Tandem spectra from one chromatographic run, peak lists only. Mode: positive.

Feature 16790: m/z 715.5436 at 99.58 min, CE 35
295.0406,13 405.3858,12 477.4293,25 536.5842,14 551.3955,12 562.6030,12 575.6852,22 576.8170,32 577.6745,35 578.6348,15 585.7120,14 588.6843,11 589.4807,13 603.4201,18 604.5843,15 616.6332,22 617.5195,17 632.6471,14 659.8663,14 660.8571,12 672.6215,12 673.6385,13 685.9248,14 686.6390,15 687.7612,27 688.8334,21 697.6724,84 698.7014,100

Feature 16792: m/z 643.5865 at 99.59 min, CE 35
282.3416,21 293.1966,25 392.4044,21 418.3914,40 430.4299,29 431.3917,23 432.4860,31 444.5013,28 446.4245,25 471.3884,38 489.4000,24 502.4099,54 503.5264,57 504.5302,83 514.7270,23 515.6703,25 516.5386,42 529.5469,43 530.5168,49 543.4931,55 544.4911,100 545.5319,26 557.5317,22 558.6412,36 596.7543,35 614.6620,30 624.7108,75 625.5776,52

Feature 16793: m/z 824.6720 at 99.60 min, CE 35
354.2906,6 356.2976,5 382.3745,5 394.3126,5 396.2903,7 482.5439,8 494.4699,100 495.5902,26 512.5215,26 532.5708,6 572.6337,5 636.7005,7 684.6851,11 685.7014,13 686.6326,23 687.7593,7 700.0422,6 711.6761,7 712.7116,5 725.9049,11 726.6899,10 727.6290,6 738.7643,7 783.7408,14 795.7964,6 796.8278,7 806.9434,21 807.9872,9

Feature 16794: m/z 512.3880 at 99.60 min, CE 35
192.1535,13 243.2040,16 344.3427,25 346.4117,16 356.3465,19 357.4090,15 358.3751,14 370.3519,14 372.4476,36 373.3802,42 374.3777,76 385.3840,16 386.3810,17 400.4208,25 401.4576,16 413.4066,17 414.4186,29 415.4579,14 453.4025,24 454.5255,18 456.5165,15 469.7385,15 470.6544,33 472.5060,14 482.5586,38 494.5740,100 495.4362,76 496.3951,14

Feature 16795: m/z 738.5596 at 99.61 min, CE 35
470.4162,24 514.5359,27 554.4775,31 584.6526,24 586.5546,22 598.6912,52 599.6428,80 600.5726,100 601.5847,36 612.6964,30 624.5020,23 625.6195,24 626.5792,24 638.6063,24 639.6931,32 640.6478,32 682.6564,57 683.8334,31 695.6312,24 696.6030,22 697.6950,44 698.6579,25 708.8676,27 709.8222,34 710.6867,92 711.8444,47 720.6816,46 721.6644,57

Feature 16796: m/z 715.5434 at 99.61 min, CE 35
437.4207,12 477.3856,12 536.8152,18 547.6183,12 549.4508,17 570.5414,11 575.4372,15 576.6122,27 577.6654,25 578.6592,30 589.6486,16 599.7258,11 601.6208,11 603.6284,20 604.6955,13 617.6087,21 631.5339,13 658.7296,11 659.7263,16 680.9622,15 684.6627,10 685.5757,12 686.6937,14 687.7709,23 688.6819,24 697.6223,100 698.6477,91 699.8124,17

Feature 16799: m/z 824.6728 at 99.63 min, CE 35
368.3322,6 382.4577,12 396.4301,7 482.5023,8 494.5221,100 495.5292,31 496.4517,8 513.5311,13 572.6025,7 573.7160,6 636.8289,7 684.9846,9 685.7332,12 686.7355,20 687.7911,9 698.7560,7 710.6324,6 712.7346,14 713.7089,6 725.6988,8 726.7810,7 738.9272,7 783.6768,9 784.9665,6 796.7637,6 797.8042,7 806.9412,23 807.8383,17

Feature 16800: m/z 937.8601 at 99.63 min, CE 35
376.1722,4 417.1564,100 431.1129,44 433.2143,29 435.2191,15 443.2908,6 449.2327,16 451.1776,8 454.5228,5 458.3062,4 606.9494,10 615.7096,4 626.3403,4 655.9416,5 669.3947,7 685.0140,10 685.7538,14 717.6223,4 767.4186,5 769.5203,4 770.6359,9 795.0299,5 833.5733,4 874.0123,5 881.3176,7 908.9819,5 918.7573,5 919.7170,32

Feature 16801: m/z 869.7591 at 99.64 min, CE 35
245.1872,59 246.2597,7 347.1381,4 373.2875,35 374.3664,6 390.9385,15 391.9359,5 411.4836,4 481.4901,6 599.4647,15 617.6340,39 618.6741,10 625.5708,97 626.5673,19 632.8004,4 642.0405,5 642.9944,42 643.9559,18 666.4852,8 702.7798,4 729.7682,5 730.7045,6 731.7657,7 771.6566,5 828.4116,5 851.7806,100 852.8489,34 869.7667,16

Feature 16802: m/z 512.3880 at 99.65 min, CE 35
344.3458,14 345.3477,18 356.3962,19 358.3022,15 372.3489,29 373.3126,39 374.3506,73 375.3989,20 384.3867,16 386.3490,18 387.4341,14 400.3961,25 401.3603,16 412.3456,15 413.4288,17 414.3733,27 415.4149,14 453.3832,21 454.3999,19 468.5194,16 469.4496,15 470.5287,31 482.4836,45 483.5128,30 484.4842,61 485.5443,34 494.4894,100 495.5053,80

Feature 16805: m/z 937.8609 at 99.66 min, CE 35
415.4807,6 417.2819,100 431.1783,45 433.4208,10 435.0579,24 449.0155,24 458.4073,5 502.5901,3 585.7714,7 607.5927,4 661.8362,5 683.8008,4 685.5694,22 687.2974,4 699.3838,6 711.7518,5 761.4267,9 785.2460,5 797.7838,5 807.6980,5 808.7776,5 835.7477,4 901.1580,5 901.7755,5 915.3364,7 918.7946,13 919.7536,30 920.8271,5

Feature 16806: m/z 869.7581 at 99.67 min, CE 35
245.1976,56 246.2154,4 371.4026,6 373.1961,27 374.3490,5 391.2920,9 481.6591,4 505.4449,4 599.6216,6 617.6302,37 618.6757,8 625.5693,100 626.5728,18 642.8725,48 643.6206,8 644.2618,10 665.6341,5 703.6680,3 729.5550,3 730.7124,5 731.5775,6 771.6310,3 799.8865,4 812.1522,3 841.9500,4 851.1852,4 851.8444,77 852.8792,31

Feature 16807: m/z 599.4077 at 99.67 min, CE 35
291.2632,7 431.4658,16 434.6652,7 458.4113,7 461.3177,13 471.7236,11 473.4528,7 498.2132,9 499.3616,10 501.4382,9 512.6151,11 514.6055,12 515.5203,16 528.1719,7 540.3033,22 541.4997,7 542.4725,10 543.3846,10 552.5886,7 553.5131,10 554.5432,9 557.6683,6 567.5108,6 570.6846,16 571.5530,10 580.6371,100 581.5919,56 582.5589,6

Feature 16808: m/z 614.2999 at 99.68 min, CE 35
282.1475,10 283.0742,15 354.6906,15 355.7725,24 357.1160,44 358.1902,34 365.3591,10 415.4998,12 417.3093,10 455.3258,14 474.5704,13 484.2266,11 514.9049,12 539.3762,18 543.5695,15 545.5531,46 553.5827,10 557.3492,28 567.5102,21 568.4920,15 569.6732,25 577.5298,19 581.4863,15 582.4160,14 585.4990,35 595.5151,100 596.6962,54 597.6400,16

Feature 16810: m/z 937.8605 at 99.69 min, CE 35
345.2372,3 356.1250,3 357.3278,4 415.4601,4 417.2378,100 418.2813,17 431.2034,47 432.3885,15 433.2191,4 435.1974,13 447.2550,3 449.0989,20 450.2176,3 495.5072,6 511.2979,3 665.7609,3 669.6859,11 685.5630,30 699.9350,3 703.5045,3 724.2436,4 798.9868,3 829.7596,3 836.9381,3 892.3385,3 919.9305,20 920.8660,4 921.8269,3

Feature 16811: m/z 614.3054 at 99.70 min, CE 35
355.3700,8 356.3773,18 357.3442,17 358.2003,18 361.3921,13 385.1132,7 393.1055,9 431.2863,9 433.3571,8 441.2512,7 443.3557,13 445.3745,7 468.3482,7 474.4286,9 482.5130,7 484.9930,14 528.5463,10 545.4392,12 553.3820,12 555.5618,11 557.7130,11 567.5588,16 577.4133,8 581.4269,12 585.5729,9 586.7632,18 595.4993,100 596.5607,38

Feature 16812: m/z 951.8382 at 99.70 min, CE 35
431.1362,7 432.1879,8 447.4159,2 449.2538,2 450.4583,2 653.6807,12 683.4700,3 684.5262,4 697.5479,6 698.6947,19 701.7036,6 702.6293,13 907.0425,2 934.9428,5 936.8511,100 938.0103,11

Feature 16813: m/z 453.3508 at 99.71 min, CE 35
193.1930,17 203.1763,17 205.1009,20 215.1529,23 217.1334,19 229.0961,35 230.1174,16 231.0757,16 243.1617,48 244.1911,17 255.1256,17 257.1494,45 271.1603,21 301.2488,16 303.2565,16 313.2917,33 314.2574,17 315.2689,49 327.3032,41 341.2838,66 342.3145,21 354.4168,23 355.3301,100 356.3801,41 369.3304,47 370.3926,19 383.3997,23 436.3676,15

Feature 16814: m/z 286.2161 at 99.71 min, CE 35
117.1455,5 118.0799,11 122.0192,21 131.1447,5 143.0141,9 146.0985,6 147.0742,5 147.9895,15 156.0886,6 157.0336,6 158.0721,14 168.1241,18 169.0537,7 170.0313,9 174.1066,10 182.0835,20 183.1729,6 184.1868,7 186.2005,7 188.1423,7 196.1946,5 201.1507,6 227.2186,16 232.2146,7 243.2363,8 244.2376,81 245.2773,50 268.2119,100

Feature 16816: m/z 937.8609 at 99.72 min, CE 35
415.2141,4 416.4713,10 417.2086,100 418.3725,27 431.2126,44 432.1983,6 433.2593,10 434.2257,8 435.1912,22 436.2557,7 448.7173,5 449.3760,12 642.6436,4 669.2736,11 677.7153,4 685.6775,31 686.6732,11 703.3553,5 711.6215,4 755.3420,4 764.9542,4 877.6223,4 880.6425,4 892.8613,4 902.0317,5 919.6876,16 920.7548,15 921.8689,12

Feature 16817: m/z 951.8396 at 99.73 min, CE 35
431.1812,5 432.3103,8 433.2108,2 447.0479,2 449.3201,2 450.2256,2 653.6796,9 684.1590,5 697.6511,7 698.6558,20 699.6782,4 701.6987,6 702.5212,19 934.8428,3 935.7668,7 936.9023,100 937.9546,15

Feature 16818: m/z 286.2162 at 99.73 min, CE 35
104.9904,7 117.9916,17 121.9459,19 129.0866,6 130.0173,6 131.0769,9 143.1034,7 144.1084,7 148.0052,16 157.1088,5 158.0163,12 168.0716,22 169.0766,6 170.0668,10 174.0797,12 182.0719,20 183.0556,6 184.1342,8 188.1561,5 196.0716,6 201.1460,8 227.1736,22 232.2458,8 244.2457,85 245.2764,62 258.2132,12 268.2235,100 269.1387,5

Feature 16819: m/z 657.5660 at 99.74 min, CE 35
242.2037,29 284.7849,49 328.2865,31 329.3206,26 331.0494,31 365.3356,22 377.4515,27 385.8890,20 390.3387,20 451.4732,45 479.4225,19 484.4416,23 488.5892,25 493.5269,19 555.6435,48 556.7081,80 557.6703,29 558.5193,44 559.7650,27 597.2369,41 598.6339,28 601.4975,29 612.6854,33 622.6260,18 625.4138,23 638.8740,95 639.6764,100 641.0038,43

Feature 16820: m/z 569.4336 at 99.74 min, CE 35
239.2275,3 263.1847,5 330.2778,7 331.3292,4 332.3716,3 343.3746,4 349.2917,4 352.3602,3 369.2571,8 377.4121,15 379.4487,7 390.2867,3 391.3208,4 401.3228,4 405.4114,9 407.2664,3 417.5046,4 419.4922,5 423.2585,4 431.5252,6 443.4525,5 519.4704,7 523.4230,3 537.4413,100 541.4197,3 550.6852,70 551.5814,34 552.7249,6

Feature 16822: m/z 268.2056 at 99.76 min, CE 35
107.0342,3 129.9560,6 131.0810,2 144.1121,3 156.0846,4 157.0876,2 158.1440,2 167.0947,3 168.0789,8 169.0562,5 170.1503,8 176.0373,2 182.0240,100 183.0829,26 184.1611,17 196.1086,57 197.1048,39 198.1801,11 210.0531,13 211.1058,8 212.0840,4 214.2465,9 224.1264,5 238.1923,7 240.2767,9 252.1749,4 253.2381,2 266.2159,3

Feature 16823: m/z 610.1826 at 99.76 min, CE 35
221.1435,5 266.9902,16 268.1638,4 281.1727,11 285.0157,3 355.0823,100 356.1295,29 371.1058,4 592.4927,7 593.4168,6

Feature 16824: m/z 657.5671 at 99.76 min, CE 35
258.1818,13 284.1092,10 285.1927,14 326.2158,11 353.1560,13 385.4112,15 404.4638,28 413.0833,15 431.3331,12 451.4857,25 460.6586,10 474.6606,17 477.5334,16 503.4219,12 556.4681,60 557.4641,25 572.1072,11 577.8796,11 579.5181,10 600.2427,12 601.5901,35 602.6619,20 611.5202,26 613.6470,10 614.9551,11 638.5900,60 639.6409,100 640.6403,25

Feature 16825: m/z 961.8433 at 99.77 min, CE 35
373.3146,8 390.9241,4 429.3458,2 625.5273,100 642.6895,36 643.3405,19 644.1825,2 711.6673,3 887.9689,12 942.7844,3 943.8562,10

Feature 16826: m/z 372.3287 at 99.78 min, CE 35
112.9689,2 295.3007,6 313.3157,3 354.3733,100 355.3255,3 356.3768,2

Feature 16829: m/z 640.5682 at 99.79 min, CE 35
265.2579,10 282.2780,100 310.3089,3 387.2468,3 388.3336,3 389.3446,14 390.2914,18 391.3256,6 406.1271,3 406.9424,11 407.9517,13 408.9307,4 419.2643,2 503.5544,3 543.5816,3 565.1487,3 594.7371,95 595.7097,34 609.4793,3 613.5893,2 622.6011,18 623.4830,11

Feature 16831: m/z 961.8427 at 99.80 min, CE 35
373.3011,7 391.2403,5 429.4792,5 625.5362,100 642.3386,9 643.0919,36 665.4933,3 712.7321,4 888.0503,16 942.9473,4 943.8948,5

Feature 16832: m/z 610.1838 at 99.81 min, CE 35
221.1404,5 267.0408,15 268.1035,3 281.0658,8 285.0222,3 355.1287,100 356.1507,19 370.9861,4 592.6427,5 593.6341,2

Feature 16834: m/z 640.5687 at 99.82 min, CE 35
265.2072,7 282.2501,87 283.2542,2 371.2977,2 372.3481,3 387.2327,2 389.3275,7 390.3643,16 391.2415,2 406.8922,8 407.8720,13 431.2590,2 565.3370,2 594.6967,100 595.7162,4 609.4933,3 612.6047,6 622.6834,24 623.5541,10

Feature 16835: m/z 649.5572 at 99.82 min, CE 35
245.1696,9 263.2343,9 311.1854,5 319.3148,6 323.3530,13 351.3698,15 369.3744,39 455.5540,6 507.5926,5 519.5851,7 523.5538,6 531.6814,5 575.6495,100 589.4827,9 590.6410,5 591.4999,5 592.7342,25 593.5352,31 602.6602,5 603.4490,10 604.5373,7 605.5334,7 613.7455,11 620.3778,6 630.5933,46 631.5508,68 632.5913,17 633.2208,5

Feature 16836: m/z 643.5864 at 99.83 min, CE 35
213.0681,7 281.9774,12 283.3502,23 418.9100,7 448.0177,8 456.5502,17 459.0924,14 461.4028,6 472.5170,19 474.6541,24 498.4565,16 505.3696,7 523.1041,11 534.5270,7 543.5681,8 558.4415,14 559.6711,8 573.5317,8 596.0782,9 597.7024,44 598.5745,12 599.6171,16 600.4368,13 608.8836,7 615.7164,9 625.6627,50 626.7104,100 627.5429,15

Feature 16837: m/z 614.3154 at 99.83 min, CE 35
267.1427,19 268.2103,12 269.1318,10 282.3373,11 283.0674,18 337.2627,10 355.1130,27 356.1734,52 357.1413,82 358.1129,74 359.1557,47 371.3019,11 415.3947,10 461.2850,11 485.1119,9 511.2087,13 539.3722,11 545.4819,17 553.2913,10 567.6078,16 568.6499,13 577.7639,13 579.7492,11 581.1372,17 582.2783,10 595.6165,100 596.5994,52 597.4482,51

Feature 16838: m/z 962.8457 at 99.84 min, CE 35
373.3593,7 391.2141,2 429.3241,4 625.5432,100 626.6243,24 642.9494,51 644.3305,10 666.0682,3 887.9205,13 889.0952,5

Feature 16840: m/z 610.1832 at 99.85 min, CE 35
221.2405,5 267.0956,22 281.1676,9 284.9799,2 355.1047,100 370.9708,5 549.2425,2 576.9523,3 591.4868,11 592.6542,6

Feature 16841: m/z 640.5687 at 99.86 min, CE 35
203.0717,2 204.8459,2 247.2151,7 249.3003,4 265.2739,9 282.2659,90 369.3235,7 370.3115,2 371.2885,15 372.2974,5 373.3728,2 387.3058,12 388.2601,4 389.3130,75 390.2897,17 406.1838,10 406.9501,52 407.9797,10 429.7018,2 430.3660,4 581.5814,2 594.6843,100 603.7646,2 611.5758,10 612.6601,6 621.5628,54 622.5394,33 623.2805,4

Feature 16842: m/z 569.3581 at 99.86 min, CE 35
239.2115,4 263.2094,3 352.2835,2 362.3165,3 369.3182,10 377.2580,5 379.3602,11 390.2476,3 391.3535,4 401.3743,3 405.3708,8 407.1954,2 409.2336,2 423.3670,3 519.3696,7 537.4236,100 550.6779,13 551.4853,14

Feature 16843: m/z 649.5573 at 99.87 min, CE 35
263.2525,4 311.2200,6 323.1985,15 333.2418,3 351.4120,8 369.3427,36 507.1937,5 509.1225,4 519.3918,6 532.4598,3 537.3550,5 575.6679,100 587.5515,4 588.6555,4 589.4570,8 590.6440,4 591.5389,7 592.7915,21 593.4692,22 602.6782,4 603.5075,9 605.4116,5 613.0573,4 614.0140,5 615.0916,6 630.4908,36 631.4918,45 632.6568,12

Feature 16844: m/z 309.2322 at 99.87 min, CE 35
94.0222,4 117.9873,30 130.0668,3 144.1171,5 158.0843,6 183.0139,4 192.1140,100 194.0390,5 195.1648,3 196.1006,3 197.1019,5 208.0717,3 209.0753,11 210.0881,12 211.1375,8 222.2716,5 223.1895,8 224.1033,8 225.0909,5 266.2620,4 267.2799,4 268.2371,14 280.2287,4 281.2316,4 291.2405,11 292.2303,13 294.3005,4 307.3134,13

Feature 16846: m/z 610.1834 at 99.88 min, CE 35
221.1138,6 267.0222,20 281.1199,10 284.8799,3 355.1108,100 371.0089,5 415.1441,3 489.1388,2 576.9853,2 591.4968,7 592.6173,3

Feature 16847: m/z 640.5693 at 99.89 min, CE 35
247.1891,5 265.3249,3 282.3515,77 283.2665,3 369.2930,7 371.3782,8 372.2961,2 373.3253,2 387.1578,10 388.6637,13 389.3701,56 390.3692,14 406.8190,56 407.9449,9 429.7098,2 511.3321,2 581.8567,6 594.6880,100 604.6773,3 611.6232,12 612.5499,9 621.5671,50 622.6106,36 623.4497,2

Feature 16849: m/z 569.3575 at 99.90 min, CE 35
239.2027,3 263.2203,5 352.2020,3 362.3263,2 369.3066,10 375.4151,2 377.3415,6 379.4142,10 385.3934,3 389.7455,3 390.4317,3 391.3155,4 401.3352,3 405.3414,6 407.2231,2 409.3597,3 423.5008,2 440.4883,3 519.3919,5 520.4268,3 537.4488,100 550.6213,9 551.5212,9

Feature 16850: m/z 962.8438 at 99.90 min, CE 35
373.2916,8 390.9542,4 429.3695,3 625.5329,100 626.5556,18 642.1053,6 643.0247,49 644.2054,7 666.0870,6 887.9077,12 888.9556,4

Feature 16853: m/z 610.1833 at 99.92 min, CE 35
221.0832,7 222.0821,2 267.0232,16 268.0797,9 269.0350,4 281.1712,8 282.1404,6 284.9490,3 285.9436,3 355.0891,77 356.1115,100 357.1188,28 371.0534,3 372.0464,4 577.9052,3 593.5203,8 594.6032,2

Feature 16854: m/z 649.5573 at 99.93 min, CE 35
245.2899,9 263.2274,6 311.3794,6 319.2367,5 330.3071,2 351.3409,14 367.3853,5 369.2583,43 370.2521,6 439.4868,2 447.8562,3 491.6894,4 509.5125,4 519.5417,2 533.5668,3 575.6262,100 576.6606,35 589.5758,4 591.7084,4 592.7651,10 593.4539,38 594.4293,12 605.5038,3 613.5536,3 614.4585,4 631.5615,34 632.6824,59 633.5650,3

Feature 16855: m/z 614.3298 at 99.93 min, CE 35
268.1057,11 269.0040,17 270.1547,10 271.1222,8 283.1818,17 309.1193,14 327.3287,10 355.2077,14 356.1825,43 357.0840,100 358.0845,60 359.2093,39 372.3671,8 374.3865,10 415.3298,10 479.3206,8 510.5114,8 545.1535,12 555.2487,14 567.4778,18 568.5259,8 569.5432,12 581.4854,8 585.6205,10 595.0381,8 595.6414,58 596.5418,31 597.5014,32

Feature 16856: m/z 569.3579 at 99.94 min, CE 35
239.2266,3 255.1246,2 263.3034,4 352.3325,3 362.3091,2 369.3171,9 377.3232,5 379.2704,10 380.2907,3 390.2505,6 391.2794,5 401.2453,5 405.3459,9 409.3174,3 423.3908,3 440.3678,2 519.4418,6 520.4907,5 537.4356,100 538.4089,38 551.5035,7 552.5200,5 553.3895,5

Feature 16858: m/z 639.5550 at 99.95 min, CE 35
201.1858,3 203.1615,5 249.1877,6 363.1099,4 369.2844,12 371.3707,22 373.4019,5 387.2524,14 388.8199,21 389.4574,52 406.3717,14 407.0579,42 525.6666,3 535.6297,3 545.2054,4 547.3704,4 551.5772,3 563.5170,6 579.4602,6 580.6065,4 581.3973,11 593.3391,5 602.5458,3 603.5439,8 611.6125,30 620.8115,42 621.6113,100 622.6482,6

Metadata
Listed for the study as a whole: Petroselinum crispum, blank sample
Acquired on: LTQ-FT (Thermo Fisher Scientific)
Run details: treatment: cultivation shelf grown; tissue: root; cultivar: Paramount
Dataset: LC-MS analysis of parsley
Repository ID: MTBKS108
